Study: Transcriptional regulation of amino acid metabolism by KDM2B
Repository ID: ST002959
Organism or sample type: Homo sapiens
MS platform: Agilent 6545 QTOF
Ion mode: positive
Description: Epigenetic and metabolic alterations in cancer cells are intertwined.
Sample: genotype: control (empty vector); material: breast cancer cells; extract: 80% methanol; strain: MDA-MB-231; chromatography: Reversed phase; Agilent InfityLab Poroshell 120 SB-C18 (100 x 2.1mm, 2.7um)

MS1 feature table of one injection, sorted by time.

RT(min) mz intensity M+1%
7.61 292.1384 2.4e5 -
7.61 996.9024 2.3e5 -
7.61 244.1539 2.2e5 -
7.61 996.5040 2.1e5 32
7.61 996.7050 2.1e5 18
7.61 830.5880 1.6e5 95
7.65 260.1846 5.6e5 12
7.65 129.0908 3.8e5 -
7.66 953.4931 1.3e6 -
7.66 681.2107 9.7e5 -
7.66 953.6909 7.9e5 -
7.66 680.9241 7.3e5 -
7.66 596.1851 6.4e5 -
7.66 796.9098 4.5e5 130
7.66 596.3101 3.5e5 -
7.66 683.4972 3.4e5 -
7.66 595.9355 3.3e5 63
7.66 598.0602 3.0e5 -
7.66 598.1852 2.5e5 -
7.66 683.6412 2.5e5 -
7.66 596.5613 2.0e5 -
7.66 782.8644 1.9e5 75
7.66 652.0278 1.8e5 115
7.66 796.7426 1.6e5 -
7.67 794.4118 1.4e6 -
7.67 952.8935 1.3e6 -
7.67 794.2427 1.0e6 129
7.67 956.2925 8.9e5 11
7.67 681.0674 8.9e5 -
7.67 794.7461 8.8e5 -
7.67 956.4889 8.5e5 -
7.67 797.0785 7.0e5 51
7.67 956.0893 6.7e5 37
7.67 681.3539 6.4e5 -
7.67 952.6916 6.0e5 -
7.67 956.6924 5.9e5 -
7.67 596.0609 5.6e5 -
7.67 681.4972 4.8e5 -
7.67 794.0775 4.7e5 -
7.67 581.8219 4.2e5 -
7.67 797.4094 4.1e5 -
7.67 680.7810 3.5e5 -
7.67 683.2094 3.5e5 -
7.67 956.8926 3.3e5 -
7.67 683.3531 3.1e5 -
7.67 1191.1153 3.1e5 76
7.67 775.0910 2.9e5 98
7.67 1190.8621 2.9e5 91
7.67 955.8919 2.8e5 -
7.67 959.0963 2.2e5 -
7.67 598.3102 2.1e5 -
7.67 597.9354 1.9e5 69
7.67 353.1159 1.9e5 -
7.67 599.9374 1.9e5 -
7.67 683.7810 1.7e5 -
7.67 958.8921 1.6e5 -
7.67 959.4973 1.6e5 -
7.67 599.8120 1.5e5 -
7.68 581.5693 4.1e5 69
7.68 959.2937 2.3e5 -
7.68 959.6959 1.5e5 -
7.69 288.1797 5.1e5 16
7.69 336.1911 3.1e5 18
7.69 503.2810 3.1e5 -
7.69 316.2110 2.8e5 18
7.69 372.2224 1.5e5 -
7.71 595.8092 1.6e5 -
7.72 483.2262 5.6e5 31
7.72 980.3002 1.7e5 -
7.73 648.9116 3.9e5 -
7.73 592.3142 1.6e5 -
7.73 980.4981 1.5e5 -
7.73 700.6433 1.5e5 -
7.74 565.6737 7.3e5 12
7.74 905.4753 6.0e5 -
7.74 648.7669 3.9e5 -
7.74 568.0485 3.7e5 -
7.74 1130.3397 3.0e5 -
7.74 127.0388 2.9e5 -
7.74 503.1548 2.6e5 -
7.74 649.1978 2.4e5 -
7.74 323.6864 2.4e5 33
7.74 503.2664 2.3e5 -
7.74 566.5500 2.0e5 -
7.74 503.0446 1.8e5 -
7.75 646.7691 1.5e6 -
7.75 565.7980 1.5e6 42
7.75 905.0725 1.5e6 -
7.75 646.4836 1.4e6 -
7.75 1185.3596 1.4e6 7
7.75 646.9131 1.3e6 -
7.75 904.6719 1.3e6 23
7.75 754.0625 1.2e6 98
7.75 566.1749 1.2e6 -
7.75 593.4329 1.1e6 -
7.75 905.2744 9.6e5 -
7.75 1130.8372 9.2e5 20
7.75 753.8964 7.0e5 201
7.75 1130.5876 6.7e5 146
7.75 646.3407 6.2e5 23
7.75 904.4715 5.9e5 -
7.75 647.0548 5.3e5 -
7.75 1131.3428 5.3e5 -
7.75 527.2753 4.8e5 -
7.75 567.7979 4.3e5 40
7.75 907.8727 3.9e5 -
7.75 109.1013 3.8e5 -
7.75 649.0538 3.4e5 -
7.75 566.4242 3.1e5 -
7.75 908.4741 3.0e5 -
7.75 756.8943 2.9e5 -
7.75 526.9402 2.1e5 -
7.75 139.0750 1.9e5 -
7.75 588.2663 1.5e5 -
7.76 394.1961 1.0e6 22
7.76 678.0672 1.0e6 -
7.76 1184.3592 8.6e5 -
7.76 527.1640 6.7e5 -
7.76 567.9231 4.2e5 -
7.76 527.0526 4.0e5 86
7.76 593.5590 3.7e5 -
7.76 908.2749 3.4e5 -
7.76 647.1984 3.3e5 -
7.76 596.6842 3.1e5 -
7.76 1134.5890 2.2e5 97
7.76 527.4979 2.2e5 -
7.76 1134.8384 2.1e5 -
7.78 792.9059 1.5e6 -
7.78 951.0877 1.3e6 35
7.78 951.6879 1.3e6 -
7.78 792.7419 1.2e6 110
7.78 679.9221 1.1e6 -
7.78 594.9322 1.1e6 -
7.78 679.7793 1.1e6 -
7.78 204.1226 9.8e5 10
7.78 595.0577 9.4e5 -
7.78 793.2395 8.4e5 -
7.78 594.8066 7.8e5 51
7.78 679.6366 7.4e5 -
7.78 951.8897 7.0e5 -
7.78 595.1820 6.7e5 -
7.78 680.0651 6.6e5 -
7.78 950.8884 5.9e5 -
7.78 954.0883 5.8e5 -
7.78 908.0734 4.3e5 -
7.78 1188.8570 4.3e5 18
7.78 680.2081 4.0e5 -
7.78 1188.6040 3.3e5 111
7.78 795.4106 3.3e5 -
7.78 568.1736 3.3e5 -
7.78 795.2428 3.1e5 87
7.78 681.9233 3.0e5 -
7.78 681.7800 3.0e5 -
7.78 756.7271 2.7e5 103
7.78 680.3514 2.2e5 -
7.78 954.6913 2.1e5 -
7.78 595.4331 2.1e5 -
7.78 1189.3606 2.1e5 -
7.78 757.2300 1.8e5 -
7.78 649.3395 1.7e5 -
7.78 910.6759 1.7e5 -
7.78 648.6255 1.7e5 -
7.78 569.8002 1.6e5 -
7.78 958.8684 1.5e5 -
7.78 954.8905 1.5e5 -
7.79 954.4919 3.4e5 -
7.79 596.8101 2.8e5 -
7.79 959.2714 1.8e5 -
7.79 597.0597 1.5e5 -
7.80 584.9327 6.1e5 74
7.80 792.5734 4.9e5 47
7.80 954.2899 4.3e5 -
7.80 333.6839 2.4e5 -
7.80 876.8943 2.3e5 93
7.80 166.0860 2.0e5 -
7.80 908.6731 1.9e5 -
7.80 907.6725 1.6e5 -
7.81 679.4939 4.3e5 -
7.81 596.9344 2.2e5 -
7.82 155.1063 2.1e5 -
7.82 594.5599 2.1e5 -
7.83 371.2067 5.4e5 37
7.83 375.2226 4.1e5 -
7.83 524.2534 3.1e5 -
7.83 950.6912 2.7e5 -
7.83 792.4105 2.1e5 -
7.85 679.3523 2.3e5 -
7.85 366.2011 2.1e5 24
7.85 540.2475 1.5e5 -
7.86 184.0966 4.3e5 -
7.87 277.1180 5.1e5 -
7.89 415.2528 7.8e5 16
7.89 412.2084 3.2e5 24
7.89 446.2586 3.1e5 20
7.89 514.2560 1.8e5 60
7.91 465.2774 6.3e5 65
7.91 460.3105 4.5e5 27
7.91 476.2869 3.0e5 19
7.91 177.9803 2.8e5 -
7.91 314.1955 2.6e5 20
7.91 316.1750 1.9e5 -
7.92 206.0807 1.3e6 12
7.92 274.1642 1.2e6 -
7.92 465.5274 5.7e5 -
7.92 286.1641 3.1e5 -
7.92 320.1695 2.8e5 17
7.92 373.2435 2.5e5 -
7.92 344.2056 1.5e5 -
7.94 439.4133 1.7e5 115
7.95 527.4957 5.8e5 -
7.95 658.8682 5.3e5 42
7.95 617.8228 4.3e5 -
7.95 439.5807 2.4e5 45
7.95 877.8189 2.2e5 99
7.96 302.1955 9.9e5 16
7.96 988.1110 8.2e5 14
7.96 988.3142 6.9e5 -
7.96 527.2946 6.4e5 -
7.96 120.0809 6.2e5 -
7.96 823.5948 6.0e5 -
7.96 823.4286 5.9e5 104
7.96 987.9093 5.5e5 36
7.96 706.0833 5.0e5 -
7.96 706.2259 5.0e5 -
7.96 988.5136 5.0e5 -
7.96 527.0939 4.6e5 14
7.96 823.9274 4.3e5 -
7.96 658.6155 4.1e5 120
7.96 991.3118 3.9e5 -
7.96 706.3682 3.8e5 -
7.96 248.1484 3.8e5 -
7.96 705.9388 3.6e5 -
7.96 617.9467 3.6e5 -
7.96 706.5107 3.5e5 -
7.96 260.1961 3.3e5 -
7.96 988.7122 3.2e5 -
7.96 527.6967 2.7e5 -
7.96 618.1984 2.5e5 -
7.96 618.0737 2.4e5 -
7.96 823.2610 2.3e5 -
7.96 706.6535 1.5e5 -
7.98 217.1063 3.5e5 -
7.98 991.5120 3.2e5 -
7.98 991.7117 2.9e5 -
7.98 991.1114 2.8e5 22
7.98 987.7103 2.3e5 -
7.98 826.0922 2.1e5 126
7.98 708.3671 1.8e5 -
7.98 275.1678 1.7e5 -
7.98 708.5100 1.7e5 -
7.98 991.9119 1.6e5 -
7.98 708.6531 1.5e5 -
7.99 667.0925 7.3e5 -
7.99 667.3417 6.1e5 -
7.99 666.8403 4.1e5 -
7.99 888.7862 3.5e5 136
7.99 231.1697 2.7e5 -
7.99 667.5923 2.3e5 -
7.99 167.1062 2.3e5 -
7.99 618.3239 1.8e5 -
8.00 233.1854 4.8e5 -
8.00 188.1278 4.6e5 17
8.00 113.0598 3.3e5 -
8.00 186.1119 2.7e5 -
8.00 803.3915 2.2e5 81
8.00 252.5747 2.0e5 -
8.01 457.2531 3.6e5 51
8.01 255.1221 1.7e5 -
8.01 913.4983 1.6e5 45
8.06 285.6092 5.1e5 63
8.06 688.2966 3.4e5 38
8.06 288.1948 2.7e5 -
8.07 177.1116 2.9e5 -
8.07 260.1489 1.8e5 -
8.07 466.2398 1.6e5 40
8.07 257.1379 1.6e5 -
8.07 258.1332 1.5e5 -
8.08 394.1782 6.7e5 26
8.09 410.1733 5.8e5 21
8.09 212.5984 2.9e5 -
8.09 848.3820 2.3e5 95
8.11 382.1785 2.4e5 20
8.12 364.2318 2.3e5 -
8.12 183.1013 2.0e5 -
8.13 258.1518 3.3e5 24
8.13 194.0070 3.0e5 -
8.13 756.3932 1.5e5 128
8.15 238.1066 5.1e5 -
8.15 231.1222 1.8e5 -
8.15 130.1588 1.5e5 -
8.17 266.1590 2.6e5 -
8.18 602.3203 2.3e5 127
8.19 264.1432 2.6e5 -
8.19 717.1110 2.3e5 -
8.20 236.1120 6.2e5 10
8.20 475.2386 4.2e5 25
8.20 538.9009 1.7e5 80
8.20 807.8485 1.5e5 84
8.21 599.3459 6.2e5 66
8.21 777.8818 2.1e5 -
8.21 269.1377 1.7e5 17
8.21 607.3134 1.7e5 71
8.22 257.1855 3.9e5 -
8.22 778.1342 2.1e5 -
8.24 840.7104 2.7e5 -
8.24 784.6620 2.5e5 -
8.24 784.5298 2.5e5 -
8.24 735.5586 2.3e5 -
8.24 905.2256 2.2e5 -
8.25 784.7956 1.6e5 59
8.25 342.2377 1.5e5 -
8.26 218.1384 4.0e5 -
8.26 306.2266 2.0e5 20
8.27 529.2291 3.5e5 28
8.28 392.1612 4.5e5 18
8.30 451.2546 6.2e5 26
8.30 459.2789 5.9e5 16
8.30 504.3374 3.6e5 25
8.30 360.2007 2.6e5 -
8.30 332.1698 2.4e5 16
8.30 520.3131 2.3e5 21
8.30 908.8605 2.1e5 -
8.30 176.1430 2.0e5 -
8.30 490.2855 2.0e5 -
8.30 649.7600 2.0e5 -
8.30 840.8527 1.5e5 29
8.31 649.6170 1.8e5 -
8.31 909.2632 1.8e5 -
8.31 909.0621 1.7e5 -
8.31 1130.5316 1.5e5 -
8.32 226.1587 4.6e5 -
8.32 146.0596 3.3e5 -
8.32 830.1987 2.6e5 -
8.32 830.4013 2.6e5 -
8.32 1037.4991 2.4e5 -
8.32 830.0002 2.3e5 -
8.32 1037.2466 2.1e5 105
8.33 571.2953 2.2e5 67
8.33 292.1749 1.9e5 -
8.33 412.2093 1.9e5 21
8.34 313.1535 5.9e5 27
8.34 745.4006 4.8e5 114
8.36 182.1901 2.5e5 -
8.36 860.1687 1.9e5 -
8.36 859.9206 1.6e5 67
8.37 546.3083 6.2e5 59
8.37 364.2219 3.6e5 24
8.38 948.4606 7.7e5 9
8.38 290.1958 4.9e5 -
8.38 758.9735 4.4e5 -
8.38 758.7711 3.5e5 -
8.38 947.9622 3.5e5 83
8.38 759.1727 2.7e5 -
8.38 332.6568 2.5e5 -
8.38 759.3735 2.2e5 -
8.39 948.2118 6.0e5 93
8.40 530.2733 2.0e5 -
8.40 758.5711 1.7e5 29
8.40 563.3150 1.5e5 -
8.41 706.3608 2.8e5 107
8.41 438.2306 2.2e5 39
8.43 684.7844 3.4e5 77
8.43 460.1198 1.5e5 -
8.44 1122.1079 1.5e5 -
8.44 249.7446 1.5e5 -
8.45 332.3224 7.3e5 -
8.45 304.1745 7.1e5 15
8.45 276.1436 6.7e5 13
8.46 192.1227 4.8e5 -
8.46 203.1272 3.0e5 -
8.47 249.2427 6.2e5 -
8.47 158.1171 4.3e5 -
8.47 544.9583 1.8e5 81
8.47 189.1117 1.6e5 -
8.47 129.0908 1.6e5 -
8.50 201.1117 2.0e5 -
8.51 331.9879 1.2e6 -
8.51 215.1272 1.5e5 -
8.52 657.7305 5.8e5 119
8.52 128.1068 5.3e5 -
8.52 111.0805 2.2e5 -
8.52 493.7988 2.1e5 -
8.53 493.5487 2.2e5 69
8.53 299.6247 1.7e5 65
8.56 109.1012 8.1e5 -
8.57 316.1751 1.8e5 -
8.57 325.2076 1.6e5 -
8.58 332.2060 4.0e5 -
8.58 360.2379 3.1e5 19
8.58 406.2427 1.8e5 -
8.58 374.2163 1.8e5 -
8.59 549.3127 1.7e5 46
8.59 559.7970 1.6e5 56
8.60 277.1178 1.5e5 -
8.62 434.2742 1.8e5 21
8.63 359.2284 1.3e6 -
8.64 113.0962 2.3e5 -
8.64 530.2630 1.6e5 90
8.65 687.6394 2.3e5 -
8.66 687.1391 5.8e5 -
